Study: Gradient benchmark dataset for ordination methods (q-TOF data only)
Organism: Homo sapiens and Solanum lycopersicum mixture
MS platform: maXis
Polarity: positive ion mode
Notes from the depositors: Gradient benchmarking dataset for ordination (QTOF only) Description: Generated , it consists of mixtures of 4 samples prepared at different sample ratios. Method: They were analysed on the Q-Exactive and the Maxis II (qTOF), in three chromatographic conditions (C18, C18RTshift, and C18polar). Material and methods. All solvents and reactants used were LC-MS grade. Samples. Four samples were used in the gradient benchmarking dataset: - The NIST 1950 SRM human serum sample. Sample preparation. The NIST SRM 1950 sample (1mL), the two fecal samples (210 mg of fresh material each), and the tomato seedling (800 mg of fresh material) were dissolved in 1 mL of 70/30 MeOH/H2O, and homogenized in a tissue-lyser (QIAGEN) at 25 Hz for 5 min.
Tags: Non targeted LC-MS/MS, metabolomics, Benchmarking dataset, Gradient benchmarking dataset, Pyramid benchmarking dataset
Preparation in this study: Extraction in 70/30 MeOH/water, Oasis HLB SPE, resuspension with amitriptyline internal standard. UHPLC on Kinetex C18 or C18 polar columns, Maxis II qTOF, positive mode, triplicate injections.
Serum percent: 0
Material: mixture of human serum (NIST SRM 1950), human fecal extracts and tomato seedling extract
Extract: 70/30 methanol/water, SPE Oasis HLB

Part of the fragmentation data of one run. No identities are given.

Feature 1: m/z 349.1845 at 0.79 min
ProductMz: 123.0491; 136.0770; 139.0393; 165.0549; 176.1033; 206.9420; 229.0441; 240.0773; 247.0752; 247.9298; 269.9389; 329.9568; 349.1818
intensity: 10.9; 5.2; 7.2; 6.9; 5.4; 5.2; 6.7; 5.2; 4.8; 8.2; 5.4; 4.8; 100.0

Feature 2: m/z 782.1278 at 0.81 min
ProductMz: 143.0771; 144.0802; 145.0843; 161.1057; 162.1058; 540.0048; 622.0289; 623.0480
intensity: 1.2; 100.0; 15.9; 8.9; 1.4; 1.0; 19.0; 3.2

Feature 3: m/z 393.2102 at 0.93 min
ProductMz: 125.0202; 149.0258; 151.0435; 153.0171; 165.0593; 223.0611; 231.0788; 275.0564; 303.0291; 311.1633; 329.1850; 342.9948; 355.9535; 393.2088
intensity: 4.1; 3.1; 3.9; 14.4; 5.6; 27.8; 3.6; 3.1; 3.5; 4.3; 5.3; 3.4; 3.7; 100.0

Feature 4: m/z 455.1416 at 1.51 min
ProductMz: 107.0481; 153.0847; 165.0721; 181.0699; 198.0640; 199.0756; 200.0777; 227.0670; 239.0687; 254.7611; 255.0659; 256.0674; 322.2179; 349.1046
intensity: 16.7; 2.8; 2.5; 4.2; 2.5; 100.0; 14.8; 2.6; 13.0; 4.7; 4.1; 4.1; 3.0; 8.7

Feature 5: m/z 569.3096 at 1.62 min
ProductMz: 164.9926; 210.9806; 303.9593; 407.9839; 569.3143
intensity: 2.9; 3.3; 2.8; 3.1; 100.0

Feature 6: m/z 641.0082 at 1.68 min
ProductMz: 373.9617; 393.9702; 414.9675; 518.0127; 540.0015; 541.9913; 562.0172; 582.0172; 583.0073; 602.0245; 603.0154; 617.9702; 621.3273; 637.9865
intensity: 5.4; 9.1; 5.7; 6.0; 7.4; 6.6; 7.9; 16.9; 7.7; 100.0; 19.2; 5.4; 5.4; 7.5

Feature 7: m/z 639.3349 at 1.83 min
ProductMz: 150.0897; 219.1487; 220.1541; 222.1111; 223.1139; 291.1696; 293.1871; 294.1844; 439.2729; 518.0042; 582.0076; 602.0215; 621.3254; 639.3382
intensity: 15.2; 20.0; 9.3; 100.0; 9.8; 16.1; 31.0; 9.8; 12.4; 8.9; 9.8; 66.2; 23.9; 47.5

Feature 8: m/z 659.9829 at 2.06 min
ProductMz: 117.0712; 226.1171; 229.1487; 316.1166; 321.2083; 337.2086; 602.0173; 657.3620; 658.3795; 659.9880
intensity: 5.5; 5.3; 8.3; 5.7; 5.3; 6.3; 28.6; 100.0; 36.0; 6.2

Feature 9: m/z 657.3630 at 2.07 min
ProductMz: 120.0785; 131.0770; 159.0907; 167.0657; 226.1545; 244.0730; 295.8658; 333.1015; 413.2185; 592.3456; 655.3345; 657.3664
intensity: 2.6; 2.1; 2.9; 1.8; 3.0; 1.8; 1.8; 2.0; 1.8; 1.8; 1.8; 100.0

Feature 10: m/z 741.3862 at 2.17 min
ProductMz: 121.1016; 150.0585; 241.1406; 441.0435; 533.0962; 602.0134; 622.0447; 741.3928
intensity: 3.9; 3.6; 4.0; 3.5; 3.7; 4.6; 4.7; 100.0

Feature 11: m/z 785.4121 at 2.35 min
ProductMz: 147.0427; 152.0460; 215.1367; 271.0728; 331.0802; 332.0822; 463.4507; 616.5647; 622.0546; 785.4155
intensity: 3.0; 2.9; 3.1; 4.3; 78.0; 17.5; 3.3; 3.2; 3.0; 100.0

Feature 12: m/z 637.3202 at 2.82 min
ProductMz: 271.1398; 343.1657; 344.1723; 345.1761; 346.1824; 396.2205; 469.2570; 470.2618; 512.2401; 513.2387; 602.0242; 633.8336; 634.3466; 637.3192
intensity: 3.2; 43.2; 100.0; 30.9; 3.2; 2.8; 22.6; 8.3; 8.3; 5.0; 5.1; 4.6; 3.6; 32.2

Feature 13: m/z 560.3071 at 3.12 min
ProductMz: 133.0863; 134.0880; 165.0561; 177.1128; 197.1261; 277.0944; 283.1790; 396.3207; 435.2180; 557.3137; 557.8116; 558.3069; 558.3792; 560.3105
intensity: 7.4; 2.6; 2.3; 10.2; 2.6; 2.5; 2.4; 2.4; 3.0; 3.0; 2.9; 5.7; 100.0; 80.2

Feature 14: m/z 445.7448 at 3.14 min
ProductMz: 85.0257; 97.0280; 98.0962; 161.1295; 237.0224; 247.0394; 372.7170; 381.3466; 398.2754; 398.3405; 399.3451; 400.3495; 430.3298; 445.7464
intensity: 2.0; 2.6; 7.9; 1.8; 1.6; 1.6; 2.7; 1.6; 1.9; 100.0; 36.8; 8.3; 2.0; 65.7

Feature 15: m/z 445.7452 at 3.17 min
ProductMz: 98.0970; 128.0696; 140.1050; 161.1329; 255.2099; 273.2229; 398.3410; 399.3452; 400.3489; 412.3228; 430.3305; 431.3346; 445.7476
intensity: 2.4; 3.4; 1.5; 2.6; 1.7; 4.5; 29.0; 9.5; 1.5; 1.8; 100.0; 8.5; 17.6

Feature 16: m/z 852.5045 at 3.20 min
ProductMz: 850.4943; 852.5101
intensity: 9.7; 100.0

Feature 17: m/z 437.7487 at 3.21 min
ProductMz: 98.0951; 126.1199; 163.1266; 204.0321; 229.0510; 284.0992; 296.1285; 339.2266; 380.3329; 381.3257; 398.3434; 399.3398; 400.3505; 437.7490
intensity: 11.1; 8.1; 8.4; 8.0; 9.3; 9.0; 9.0; 12.8; 21.2; 9.3; 100.0; 34.5; 10.8; 30.7

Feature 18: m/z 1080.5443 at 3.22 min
ProductMz: 852.5089; 853.5129; 854.5150; 855.5173
intensity: 100.0; 46.7; 12.2; 2.4

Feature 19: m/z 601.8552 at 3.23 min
ProductMz: 89.0577; 133.0845; 134.0874; 144.0768; 166.0915; 177.1101; 188.1019; 221.1372; 229.0512; 232.1304; 265.1641; 306.1493; 347.1599; 398.3406
intensity: 23.8; 100.0; 9.4; 21.0; 27.1; 91.4; 27.0; 31.8; 11.0; 10.1; 12.1; 10.8; 9.8; 9.7

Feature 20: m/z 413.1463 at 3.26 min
ProductMz: 107.0480; 133.0989; 167.0703; 248.1095; 260.0948; 261.1007; 293.0652; 294.1117; 354.1381; 367.0915; 367.1458; 368.1479; 369.1545; 413.1489
intensity: 9.1; 4.4; 3.4; 3.5; 4.7; 13.2; 5.3; 6.2; 6.5; 5.0; 100.0; 21.6; 3.5; 83.3

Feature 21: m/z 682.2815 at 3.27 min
ProductMz: 147.0436; 175.0384; 177.0535; 179.0694; 180.0741; 207.0652; 208.0699; 221.0806; 222.0839; 223.0861; 403.1367; 623.2145; 624.2245; 682.2849
intensity: 9.6; 2.8; 3.5; 11.0; 1.3; 29.0; 3.4; 100.0; 11.7; 1.5; 2.9; 5.6; 2.4; 5.1

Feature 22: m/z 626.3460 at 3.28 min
ProductMz: 133.0847; 177.1125; 344.1742; 468.2478; 469.2505; 541.0099; 593.3317; 594.3333; 622.0289; 623.0327; 623.3454; 623.8416; 624.0353; 626.3490
intensity: 3.0; 3.0; 4.8; 9.3; 3.1; 6.7; 5.5; 2.6; 2.3; 55.7; 2.8; 3.0; 19.4; 100.0

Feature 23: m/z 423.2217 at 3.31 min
ProductMz: 145.0184; 163.0265; 189.0446; 207.0538; 233.0691; 235.1249; 251.0822; 277.0972; 278.0986; 295.1443; 296.1473; 297.1487; 321.1205; 365.1444
intensity: 11.7; 11.9; 10.7; 27.2; 23.5; 12.5; 22.5; 29.8; 8.1; 100.0; 54.9; 14.9; 11.0; 9.3

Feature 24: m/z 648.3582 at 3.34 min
ProductMz: 89.0581; 133.0858; 144.0779; 166.0891; 177.1111; 188.1039; 221.1393; 567.3052; 645.3563; 645.8555; 646.3589; 648.3621
intensity: 0.8; 2.9; 2.0; 1.2; 2.5; 1.3; 1.2; 0.5; 2.8; 2.9; 1.6; 100.0

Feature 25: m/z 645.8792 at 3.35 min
ProductMz: 89.0605; 133.0853; 144.0767; 166.0872; 177.1105; 178.1169; 188.1037; 210.1152; 221.1384; 265.1672; 283.1740; 331.1688; 435.2150; 644.0068
intensity: 28.6; 100.0; 46.4; 22.5; 96.7; 9.2; 21.5; 8.3; 39.4; 8.8; 10.0; 10.6; 10.2; 12.7

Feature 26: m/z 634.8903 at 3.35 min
ProductMz: 89.0591; 131.0691; 133.0852; 144.0794; 175.0978; 177.1120; 221.1380; 283.1710; 383.1312; 401.1422; 479.2466; 508.2126; 595.3277; 633.2914
intensity: 25.3; 13.8; 100.0; 10.3; 11.8; 70.8; 32.5; 13.2; 11.4; 13.8; 10.7; 12.9; 10.9; 10.6

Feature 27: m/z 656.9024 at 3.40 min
ProductMz: 89.0595; 117.0923; 131.0710; 133.0849; 144.0783; 175.0989; 177.1124; 221.1383; 265.1655; 283.1781; 481.2664; 492.2444; 567.2939; 617.3300
intensity: 24.2; 7.2; 6.1; 100.0; 14.7; 7.4; 67.3; 22.6; 6.8; 6.2; 6.1; 7.6; 8.7; 8.5

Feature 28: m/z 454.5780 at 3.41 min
ProductMz: 89.0604; 133.0877; 146.0572; 163.0280; 174.0724; 177.1108; 189.0415; 199.0752; 207.0529; 233.0707; 251.0826; 262.1203; 277.0971; 321.1210
intensity: 27.8; 49.5; 31.2; 25.8; 29.0; 49.2; 47.1; 93.8; 100.0; 55.6; 74.1; 23.6; 94.8; 21.8

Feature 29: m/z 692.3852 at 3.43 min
ProductMz: 89.0607; 133.0848; 144.0772; 166.0899; 177.1104; 188.1043; 210.1151; 221.1377; 689.3798; 689.8790; 690.3866; 692.3888
intensity: 0.7; 3.3; 2.2; 1.7; 2.0; 1.6; 0.5; 1.2; 3.4; 2.5; 1.6; 100.0

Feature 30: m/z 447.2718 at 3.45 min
ProductMz: 87.0447; 89.0582; 100.0764; 128.0698; 133.0857; 140.1059; 156.1011; 161.1323; 177.1118; 255.2130; 273.2199; 430.3307; 431.3348; 432.3347
intensity: 1.9; 4.3; 2.1; 22.8; 8.7; 2.8; 1.9; 4.1; 2.8; 4.1; 4.8; 100.0; 28.0; 2.4

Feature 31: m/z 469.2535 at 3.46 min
ProductMz: 133.0863; 145.0179; 147.0438; 163.0256; 177.1128; 189.0445; 207.0519; 218.0996; 222.1119; 233.0695; 251.0803; 277.0959; 467.2493; 469.2545
intensity: 50.4; 24.8; 46.4; 35.1; 74.8; 37.7; 52.7; 39.7; 41.7; 80.2; 50.1; 100.0; 46.4; 60.2

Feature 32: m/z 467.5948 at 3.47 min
ProductMz: 119.0472; 133.0850; 147.0442; 177.1133; 207.0546; 218.1021; 222.1131; 233.0693; 251.0807; 277.0961; 293.1854; 321.1205; 349.1830; 437.2311
intensity: 21.1; 100.0; 77.0; 38.1; 50.2; 21.6; 35.3; 33.3; 48.9; 75.0; 20.5; 26.4; 20.5; 27.7

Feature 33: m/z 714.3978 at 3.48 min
ProductMz: 89.0596; 133.0854; 144.0770; 166.0904; 177.1118; 188.1034; 210.1159; 221.1384; 251.0938; 711.3949; 711.8974; 712.3920; 712.8972; 714.4019
intensity: 0.9; 3.4; 2.6; 1.7; 2.6; 1.7; 0.6; 1.2; 0.7; 2.5; 2.1; 1.2; 0.6; 100.0

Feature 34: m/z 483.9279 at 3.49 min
ProductMz: 133.0860; 144.0770; 177.1114; 196.0860; 207.0548; 218.0970; 233.0693; 240.1142; 251.0817; 277.0979; 321.1232; 481.9229; 482.2601; 483.9314
intensity: 33.2; 12.2; 27.8; 14.7; 20.5; 10.7; 27.3; 13.4; 29.1; 35.8; 14.9; 55.9; 68.8; 100.0

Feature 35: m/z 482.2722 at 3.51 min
ProductMz: 133.0859; 145.0220; 163.0294; 177.1123; 196.0863; 207.0545; 218.1004; 221.1400; 222.1109; 233.0692; 240.1116; 251.0814; 277.0948; 437.2318
intensity: 100.0; 20.0; 25.5; 73.7; 27.7; 46.0; 32.4; 33.1; 25.4; 38.0; 24.2; 52.6; 46.8; 18.4

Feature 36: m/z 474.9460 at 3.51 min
ProductMz: 89.0586; 133.0871; 152.0620; 177.1124; 221.1364; 233.0713; 251.0797; 277.0987; 303.1040; 375.1970; 393.2083; 437.2471; 472.3450; 473.3486
intensity: 29.5; 100.0; 13.2; 55.5; 20.5; 7.8; 11.2; 16.2; 9.2; 7.9; 9.0; 8.2; 9.1; 15.7

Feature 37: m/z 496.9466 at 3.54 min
ProductMz: 133.0850; 138.0339; 144.0767; 163.0277; 166.0909; 174.0728; 177.1117; 196.0845; 207.0545; 218.0986; 233.0717; 240.1129; 251.0811; 277.0957
intensity: 100.0; 31.6; 57.0; 31.3; 33.9; 35.1; 82.6; 33.9; 45.0; 29.7; 57.6; 34.4; 64.4; 83.7

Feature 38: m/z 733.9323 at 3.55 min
ProductMz: 89.0586; 131.0678; 133.0854; 134.0895; 144.0762; 166.0917; 175.0975; 177.1126; 188.1030; 210.1187; 221.1391; 222.1416; 265.1655; 283.1764
intensity: 25.7; 8.3; 83.3; 9.6; 31.8; 19.6; 8.4; 100.0; 30.2; 7.7; 29.6; 7.7; 11.4; 9.8

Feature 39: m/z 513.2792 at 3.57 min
ProductMz: 89.0611; 133.0854; 144.0769; 166.0905; 177.1122; 189.0439; 207.0547; 221.1372; 233.0708; 251.0810; 277.0961; 511.2757; 511.6105; 513.2819
intensity: 5.4; 17.6; 11.2; 4.8; 11.5; 5.7; 7.2; 4.9; 9.0; 6.6; 8.4; 44.2; 42.0; 100.0

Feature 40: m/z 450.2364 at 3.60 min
ProductMz: 126.0919; 128.0706; 160.0768; 164.0718; 250.1100; 251.1185; 265.1343; 307.1438; 310.1297; 325.1543; 326.1579; 430.3314; 431.3348; 450.2338
intensity: 1.9; 2.3; 2.2; 1.8; 4.7; 3.6; 2.4; 1.9; 7.2; 100.0; 21.0; 17.8; 7.5; 2.8

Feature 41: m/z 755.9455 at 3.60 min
ProductMz: 89.0581; 113.0588; 124.0789; 133.0850; 134.0923; 144.0780; 146.0949; 159.1031; 175.0957; 177.1117; 199.1243; 221.1386; 265.1676; 283.1760
intensity: 20.3; 6.9; 10.4; 100.0; 7.4; 15.2; 8.0; 5.8; 14.9; 73.9; 8.1; 24.7; 7.4; 7.0

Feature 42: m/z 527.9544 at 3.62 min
ProductMz: 89.0599; 133.0854; 144.0772; 166.0909; 177.1125; 196.0853; 221.1382; 233.0691; 240.1124; 251.0809; 277.0933; 525.9516; 526.2866; 527.9578
intensity: 3.8; 13.9; 7.0; 6.3; 9.4; 3.9; 3.2; 5.7; 3.2; 5.4; 5.3; 35.2; 37.6; 100.0

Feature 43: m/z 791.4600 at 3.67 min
ProductMz: 89.0586; 117.0885; 133.0857; 134.0862; 144.0787; 175.0941; 177.1111; 178.1188; 188.1019; 221.1408; 265.1739; 283.1740; 309.1911; 347.1700
intensity: 35.8; 12.5; 100.0; 10.6; 11.9; 8.9; 69.6; 16.0; 8.7; 25.5; 13.5; 16.7; 12.0; 10.9

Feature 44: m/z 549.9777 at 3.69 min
ProductMz: 89.0588; 133.0853; 144.0765; 152.0604; 166.0903; 174.0723; 177.1117; 188.1029; 196.0861; 221.1383; 393.2113; 419.2269; 481.2636; 525.2852
intensity: 30.1; 100.0; 53.7; 12.7; 32.6; 19.7; 81.2; 24.3; 13.1; 31.3; 10.5; 10.7; 11.2; 14.5

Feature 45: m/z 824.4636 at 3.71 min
ProductMz: 89.0591; 117.0916; 133.0851; 144.0788; 166.0920; 177.1136; 188.1042; 199.1235; 210.1184; 221.1387; 821.4575; 821.9653; 822.4691; 824.4661
intensity: 5.7; 3.2; 25.1; 5.1; 3.6; 18.6; 3.8; 3.4; 4.7; 7.0; 5.0; 5.7; 3.3; 100.0

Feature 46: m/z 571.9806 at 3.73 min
ProductMz: 89.0592; 133.0854; 144.0770; 166.0905; 177.1119; 188.1030; 210.1172; 221.1392; 233.0682; 277.0968; 569.3094; 569.9768; 570.3124; 571.9832
intensity: 2.1; 8.4; 7.9; 5.0; 9.0; 4.0; 2.2; 3.1; 1.9; 1.8; 1.5; 22.8; 23.3; 100.0

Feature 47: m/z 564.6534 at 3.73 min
ProductMz: 89.0590; 102.0671; 133.0854; 144.0773; 166.0918; 174.0724; 177.1116; 188.1017; 196.0858; 210.1178; 221.1383; 315.1710; 422.2451; 481.2618
intensity: 26.6; 9.8; 100.0; 26.4; 22.0; 12.5; 75.1; 16.3; 10.5; 11.6; 26.7; 10.1; 10.1; 12.1

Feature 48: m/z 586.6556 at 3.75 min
ProductMz: 89.0592; 133.0851; 144.0774; 166.0893; 177.1117; 188.1029; 210.1175; 221.1382; 251.0807; 262.1248; 558.0187; 584.6526; 584.9883; 586.6588
intensity: 2.5; 8.5; 7.1; 4.2; 7.1; 4.1; 2.2; 2.8; 1.6; 1.4; 1.6; 22.0; 21.9; 100.0

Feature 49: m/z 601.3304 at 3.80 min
ProductMz: 89.0588; 133.0849; 144.0765; 166.0898; 177.1122; 188.1042; 210.1162; 218.1009; 221.1376; 233.0700; 277.0957; 599.3301; 599.6613; 601.3334
intensity: 3.9; 14.3; 8.8; 7.9; 11.1; 4.4; 3.0; 1.8; 3.8; 1.8; 2.2; 24.0; 18.4; 100.0

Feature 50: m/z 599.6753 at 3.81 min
ProductMz: 89.0603; 102.0664; 124.0799; 133.0851; 144.0772; 146.0913; 166.0914; 177.1117; 188.1033; 210.1163; 221.1374; 283.1786; 437.2331; 569.3159
intensity: 33.0; 14.6; 18.1; 100.0; 59.8; 14.2; 26.3; 90.6; 35.1; 24.0; 33.2; 14.7; 13.6; 18.6

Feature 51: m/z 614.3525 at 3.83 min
ProductMz: 89.0588; 133.0853; 144.0769; 166.0898; 177.1118; 188.1032; 210.1170; 221.1365; 232.1300; 254.1438
intensity: 18.8; 100.0; 66.9; 62.2; 80.2; 50.4; 31.8; 37.4; 19.1; 13.6

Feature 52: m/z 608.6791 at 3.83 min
ProductMz: 89.0596; 133.0853; 144.0767; 166.0893; 174.0730; 177.1116; 188.1038; 199.0956; 210.1166; 221.1386; 283.1743; 375.2008; 481.2608; 569.3199
intensity: 18.4; 100.0; 38.9; 22.6; 12.3; 82.2; 25.5; 10.8; 14.4; 28.3; 10.3; 11.2; 13.0; 9.6

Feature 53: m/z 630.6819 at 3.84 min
ProductMz: 89.0591; 133.0851; 144.0778; 166.0900; 177.1125; 188.1031; 210.1162; 221.1367; 232.1283; 233.0689; 551.3082; 628.6808; 629.0128; 630.6858
intensity: 2.4; 10.4; 11.6; 8.9; 11.1; 7.1; 4.3; 3.7; 3.7; 2.7; 2.1; 19.7; 18.6; 100.0

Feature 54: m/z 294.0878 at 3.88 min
ProductMz: 140.0488; 149.0153; 150.0203; 151.0101; 156.0460; 157.0850; 162.0558; 177.0083; 184.0779; 185.0816; 213.0775; 220.0525; 222.0476; 248.0447
intensity: 9.1; 100.0; 7.3; 23.7; 7.5; 15.5; 8.9; 15.0; 20.0; 38.3; 9.3; 82.2; 21.6; 11.5

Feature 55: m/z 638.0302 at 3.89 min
ProductMz: 89.0589; 133.0853; 144.0757; 174.0772; 177.1138; 178.1142; 188.1041; 221.1381; 232.1275; 265.1635; 283.1736; 309.1899; 329.1857; 331.1742
intensity: 29.7; 98.5; 19.3; 11.1; 100.0; 10.8; 14.5; 26.5; 10.5; 14.8; 11.7; 12.1; 17.5; 14.1

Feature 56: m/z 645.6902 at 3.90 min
ProductMz: 89.0603; 124.0813; 133.0852; 144.0790; 146.0939; 166.0909; 177.1116; 188.1034; 221.1405; 437.2343; 613.3387; 643.6805; 644.0109; 645.6933
intensity: 18.8; 18.4; 100.0; 27.2; 17.9; 17.8; 95.1; 37.6; 29.5; 22.1; 17.2; 16.7; 30.2; 70.3

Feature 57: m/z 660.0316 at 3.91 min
ProductMz: 89.0592; 133.0853; 144.0778; 166.0911; 177.1112; 188.1041; 210.1161; 221.1375; 283.1732; 331.1757; 602.0303; 658.0312; 658.3636; 660.0373
intensity: 13.3; 45.4; 32.6; 17.1; 58.6; 33.3; 25.4; 18.5; 9.9; 10.5; 10.2; 22.9; 25.5; 100.0

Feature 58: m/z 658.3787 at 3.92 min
ProductMz: 89.0578; 115.0756; 133.0854; 144.0751; 166.0905; 177.1120; 178.1177; 180.0985; 188.1037; 210.1151; 221.1392; 239.1485; 243.1161; 251.0797
intensity: 19.3; 10.9; 80.6; 31.0; 35.5; 100.0; 13.1; 11.2; 12.8; 22.4; 27.4; 13.3; 11.4; 11.2

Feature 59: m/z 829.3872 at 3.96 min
ProductMz: 137.0738; 146.0588; 222.1626; 250.1547; 251.1582; 282.1138; 309.1221; 310.1951; 338.1872; 355.1316; 356.1982; 474.2004; 723.3554; 829.3961
intensity: 3.3; 4.0; 5.7; 100.0; 11.0; 4.4; 3.3; 13.0; 13.0; 3.1; 8.8; 7.3; 4.5; 14.0

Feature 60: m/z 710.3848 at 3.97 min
ProductMz: 207.0537; 293.1321; 295.1552; 460.2243; 511.2704; 512.2764; 524.2725; 525.2798; 584.2969; 585.3076; 586.3149; 622.0179; 708.3777; 710.3898
intensity: 7.3; 14.2; 6.5; 12.0; 6.1; 6.3; 10.0; 6.3; 9.6; 48.3; 14.4; 11.0; 22.7; 100.0

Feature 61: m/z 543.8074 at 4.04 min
ProductMz: 123.0417; 137.0549; 163.1237; 180.1059; 183.0656; 241.0608; 299.1753; 300.1832; 339.1132; 372.6989; 386.1991; 424.2507; 426.2734; 500.3560
intensity: 5.9; 5.0; 4.1; 5.1; 4.5; 5.2; 100.0; 20.4; 4.1; 5.6; 4.3; 4.8; 5.8; 4.0

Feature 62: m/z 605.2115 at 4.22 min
ProductMz: 166.0854; 299.1382; 301.1538; 315.0489; 339.2182; 348.2025; 406.2119; 421.2390; 464.2161; 465.2214; 480.1267; 481.1259; 482.1361; 589.2960
intensity: 19.9; 13.3; 20.5; 27.0; 13.6; 11.6; 11.7; 11.8; 30.7; 13.5; 100.0; 22.7; 13.9; 11.4

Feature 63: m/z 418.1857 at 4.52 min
ProductMz: 119.0498; 130.0638; 131.0676; 230.1172; 242.1215; 243.0867; 244.0953; 245.0994; 274.1051; 287.1145; 289.1294; 290.1316; 291.1346; 295.1482
intensity: 2.4; 29.8; 3.3; 1.4; 1.9; 3.7; 100.0; 11.3; 2.8; 1.9; 51.3; 8.3; 1.4; 1.8

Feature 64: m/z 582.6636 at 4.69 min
ProductMz: 107.0871; 129.0903; 133.1044; 257.1622; 284.1581; 292.1378; 386.2222; 521.2930; 522.3036; 523.2670; 524.2766; 558.0172; 565.2814; 566.2839
intensity: 9.5; 8.3; 9.7; 14.1; 8.1; 33.3; 8.8; 42.8; 8.9; 100.0; 25.8; 25.2; 83.8; 28.9

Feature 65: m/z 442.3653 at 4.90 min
ProductMz: 149.0967; 173.1089; 184.0752; 188.0719; 197.1142; 201.1300; 245.0495; 253.1078; 283.1373; 287.1358; 301.1484; 359.2413; 440.2748; 442.3676
intensity: 6.8; 4.9; 5.2; 6.0; 5.4; 7.5; 6.4; 5.8; 6.3; 6.1; 6.9; 6.3; 7.6; 100.0

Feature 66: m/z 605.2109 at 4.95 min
ProductMz: 134.0945; 137.0198; 315.0491; 316.0545; 406.0971; 450.1131; 478.1134; 479.1216; 479.9949; 480.1289; 481.1311; 482.1344; 605.2176
intensity: 1.2; 1.2; 16.1; 2.9; 2.6; 1.6; 1.6; 3.8; 1.3; 100.0; 30.5; 5.1; 4.2

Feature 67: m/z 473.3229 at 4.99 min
ProductMz: 110.0727; 126.0897; 131.0880; 145.1024; 147.1160; 149.0977; 165.0949; 187.1133; 199.1479; 271.2025; 277.0962; 302.1566; 471.3629; 473.3221
intensity: 9.1; 5.3; 7.0; 9.0; 5.5; 5.8; 13.4; 7.5; 6.6; 6.6; 6.8; 6.1; 7.0; 100.0

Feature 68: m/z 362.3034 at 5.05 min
ProductMz: 91.0551; 92.0601; 121.1005; 140.0856; 193.0511; 220.1150; 229.1927; 252.2369; 270.2424; 271.2444; 337.1996; 339.2192; 360.2242; 362.3044
intensity: 30.0; 8.4; 3.8; 3.6; 20.1; 4.0; 4.7; 3.5; 100.0; 17.8; 8.5; 7.0; 3.4; 49.3

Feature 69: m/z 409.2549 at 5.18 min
ProductMz: 91.0544; 119.0888; 136.0742; 145.1005; 225.1631; 227.1795; 234.2265; 235.0843; 255.2092; 256.1243; 263.0802; 273.2219; 339.2177; 409.2563
intensity: 42.6; 42.8; 24.9; 33.0; 25.8; 21.4; 46.8; 21.6; 29.3; 23.7; 43.2; 21.2; 47.6; 100.0

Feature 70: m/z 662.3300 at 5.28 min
ProductMz: 121.0638; 122.0683; 203.1179; 219.1120; 220.1195; 221.1255; 271.0975; 312.1583; 323.1751; 324.1822; 339.2077; 341.1856; 342.1889; 602.0176
intensity: 42.5; 6.1; 20.1; 3.8; 11.1; 5.8; 3.5; 6.5; 6.1; 7.4; 3.9; 100.0; 30.0; 4.2

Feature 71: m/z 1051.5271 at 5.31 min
ProductMz: 127.0377; 145.0490; 155.0682; 163.0593; 259.0857; 271.2008; 289.2157; 295.1005; 325.1090; 415.3201; 416.3220; 433.3292; 434.3351; 595.3885
intensity: 24.9; 37.6; 17.2; 46.8; 18.7; 19.3; 40.1; 46.7; 15.7; 100.0; 21.5; 92.5; 33.3; 16.5

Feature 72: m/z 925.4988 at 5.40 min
ProductMz: 129.1015; 155.0699; 187.1078; 188.1119; 209.0924; 242.1900; 243.1331; 298.1434; 465.1571; 499.2849; 577.3047; 612.3788; 706.3474; 922.0051
intensity: 9.0; 5.5; 100.0; 14.9; 8.5; 4.9; 3.2; 10.8; 4.5; 9.1; 3.2; 5.3; 5.3; 7.1

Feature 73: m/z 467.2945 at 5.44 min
ProductMz: 100.0693; 130.0856; 131.0890; 137.0608; 159.1023; 177.0908; 189.1208; 219.1346; 295.1483; 365.2614; 389.2571; 390.2725; 407.2733; 467.2977
intensity: 4.8; 5.2; 4.9; 8.4; 5.5; 5.6; 15.4; 5.2; 11.9; 28.3; 10.1; 6.0; 8.9; 100.0

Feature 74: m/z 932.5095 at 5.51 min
ProductMz: 129.1016; 181.0975; 187.1075; 188.1105; 209.0914; 228.1331; 242.1836; 259.0913; 298.1379; 316.1484; 499.2821; 500.2816; 612.3663; 720.3586
intensity: 14.2; 3.2; 100.0; 8.3; 13.0; 2.8; 6.0; 3.0; 7.3; 9.2; 8.5; 3.1; 4.5; 4.3

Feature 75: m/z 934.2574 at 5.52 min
ProductMz: 84.0825; 129.1019; 181.0958; 187.1070; 188.1101; 209.0913; 215.1390; 242.1851; 298.1393; 316.1486; 428.2519; 499.2811; 500.2878; 612.3715
intensity: 2.3; 12.7; 3.6; 100.0; 5.1; 13.9; 2.7; 4.8; 8.9; 4.9; 3.3; 6.1; 2.5; 5.5

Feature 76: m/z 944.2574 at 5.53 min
ProductMz: 84.0807; 129.1029; 136.0771; 155.0682; 187.1056; 201.1219; 202.1258; 242.1845; 311.1677; 317.1339; 410.2435; 428.2513; 499.2903; 720.3544
intensity: 5.8; 18.8; 6.9; 4.7; 5.6; 100.0; 7.9; 6.2; 4.5; 4.5; 5.4; 4.3; 13.0; 4.6

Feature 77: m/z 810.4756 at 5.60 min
ProductMz: 135.1177; 177.1673; 178.0870; 191.1801; 196.0948; 201.1585; 205.1934; 336.2904; 354.0775; 354.1179; 355.1261; 356.1209; 372.1260; 810.4796
intensity: 8.9; 7.9; 10.0; 7.9; 26.0; 7.6; 14.4; 6.5; 8.6; 100.0; 20.0; 9.0; 18.1; 53.2

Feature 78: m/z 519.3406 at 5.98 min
ProductMz: 141.0660; 142.0688; 395.2189; 413.2352; 414.2396; 417.3125; 418.3153; 431.2480; 432.2530; 449.2563; 459.3131; 499.3401; 517.3439; 519.3406
intensity: 100.0; 9.2; 3.7; 10.8; 4.4; 15.2; 8.0; 14.9; 8.1; 7.3; 4.0; 3.4; 11.8; 55.2

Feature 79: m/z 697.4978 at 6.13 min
ProductMz: 307.2244; 308.2279; 413.2661; 414.2691; 415.2729; 431.2741; 454.2917
intensity: 14.5; 2.9; 100.0; 24.4; 3.7; 1.0; 1.3

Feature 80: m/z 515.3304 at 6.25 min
ProductMz: 81.0566; 137.0578; 145.1045; 164.0816; 201.1604; 333.2421; 351.2506; 352.2533; 497.3240; 498.3278; 499.2177; 499.3326; 513.3275; 515.3378
intensity: 7.3; 8.0; 8.6; 7.6; 7.4; 12.3; 12.7; 13.9; 43.7; 20.3; 10.6; 14.4; 9.5; 100.0

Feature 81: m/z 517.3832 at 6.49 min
ProductMz: 104.1091; 124.9970; 136.1173; 151.0828; 184.0745; 191.1022; 356.2952; 459.2376; 487.3802; 488.3779; 497.3174; 515.3327; 515.3697; 517.3854
intensity: 2.7; 3.3; 2.6; 2.7; 9.1; 2.6; 5.6; 2.6; 23.4; 6.9; 4.1; 4.8; 15.0; 100.0

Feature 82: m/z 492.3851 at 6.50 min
ProductMz: 104.1061; 124.9983; 132.0460; 132.1010; 149.0935; 165.0970; 178.0497; 184.0732; 185.0789; 196.0629; 311.2551; 332.3003; 472.3078; 492.3898
intensity: 52.2; 6.0; 4.6; 14.7; 4.6; 4.5; 10.1; 100.0; 5.0; 19.0; 5.9; 4.8; 7.7; 41.0

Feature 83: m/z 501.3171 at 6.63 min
ProductMz: 95.0847; 232.1142; 300.1149; 351.2513; 406.2332; 407.2425; 424.2438; 425.2529; 469.3727; 486.4004; 486.4203; 499.3102; 499.3436; 501.3178
intensity: 7.6; 9.5; 7.1; 17.7; 52.1; 21.6; 44.4; 7.5; 6.1; 8.0; 8.1; 7.2; 13.6; 100.0

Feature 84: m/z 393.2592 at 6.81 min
ProductMz: 95.0880; 98.9702; 111.0624; 151.0762; 175.1130; 195.1356; 203.1457; 207.0978; 239.0913; 275.2088; 357.2837; 358.2942; 391.2259; 393.2626
intensity: 5.1; 5.3; 6.0; 5.5; 6.8; 11.4; 6.1; 7.1; 5.5; 5.3; 6.2; 5.9; 10.1; 100.0

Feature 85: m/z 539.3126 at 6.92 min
ProductMz: 104.1058; 146.9814; 184.0726; 216.9821; 240.1005; 254.9947; 319.1913; 337.2104; 337.2727; 473.2015; 483.1684; 483.2485; 484.2519; 502.3288
intensity: 44.2; 27.5; 12.8; 3.1; 5.4; 3.6; 4.7; 3.8; 18.9; 8.2; 4.1; 100.0; 7.2; 8.5

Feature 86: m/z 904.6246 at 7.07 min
ProductMz: 198.0516; 216.0642; 282.2781; 313.2195; 313.2735; 314.2787; 315.2799; 393.2414; 397.3085; 436.2831; 437.2903; 454.2925; 455.2957; 456.3001
intensity: 2.0; 5.0; 7.0; 1.9; 100.0; 15.7; 2.8; 10.1; 2.2; 28.2; 4.0; 77.0; 16.6; 2.3

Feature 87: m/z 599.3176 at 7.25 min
ProductMz: 95.0813; 98.9859; 109.1003; 135.1185; 149.1311; 155.0108; 173.0233; 181.1582; 247.2391; 265.2545; 335.0742; 339.2885; 340.2927; 553.2799
intensity: 2.8; 2.5; 6.2; 6.0; 2.5; 15.5; 3.1; 2.3; 4.1; 7.4; 2.7; 100.0; 26.5; 3.1

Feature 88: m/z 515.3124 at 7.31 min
ProductMz: 104.1070; 146.9817; 184.0735; 198.9664; 216.9776; 240.0992; 313.2740; 334.9657; 449.1936; 459.2479; 460.2533; 478.2589; 478.3282; 513.3593
intensity: 42.8; 23.9; 14.5; 3.9; 6.0; 4.5; 31.5; 4.0; 5.9; 100.0; 5.5; 4.6; 9.1; 3.8

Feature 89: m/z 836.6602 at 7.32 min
ProductMz: 104.1062; 155.0691; 184.0736; 313.0367; 330.0399; 459.2498; 460.2504; 496.3345; 518.3226; 523.2666; 550.3071; 582.8531; 724.7507; 836.6676
intensity: 12.8; 4.3; 5.2; 6.4; 7.3; 8.4; 3.6; 5.5; 12.2; 3.4; 6.2; 11.3; 6.5; 100.0

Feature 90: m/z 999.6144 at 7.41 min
ProductMz: 187.1475; 191.1787; 201.1627; 203.1790; 235.1329; 391.2985; 409.3105; 419.2938; 435.2892; 437.3039; 438.3055; 453.3013; 455.3166; 481.2920
intensity: 39.1; 19.6; 38.6; 29.0; 59.5; 35.7; 21.8; 21.8; 22.0; 100.0; 29.3; 24.3; 31.6; 29.3

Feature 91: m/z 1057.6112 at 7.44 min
ProductMz: 155.0701; 203.1401; 213.1128; 363.1630; 401.1707; 436.2104; 459.2390; 462.3087; 535.1859; 581.2941; 1057.6250
intensity: 17.0; 6.3; 7.5; 6.0; 8.5; 5.3; 6.5; 5.9; 5.7; 4.8; 100.0
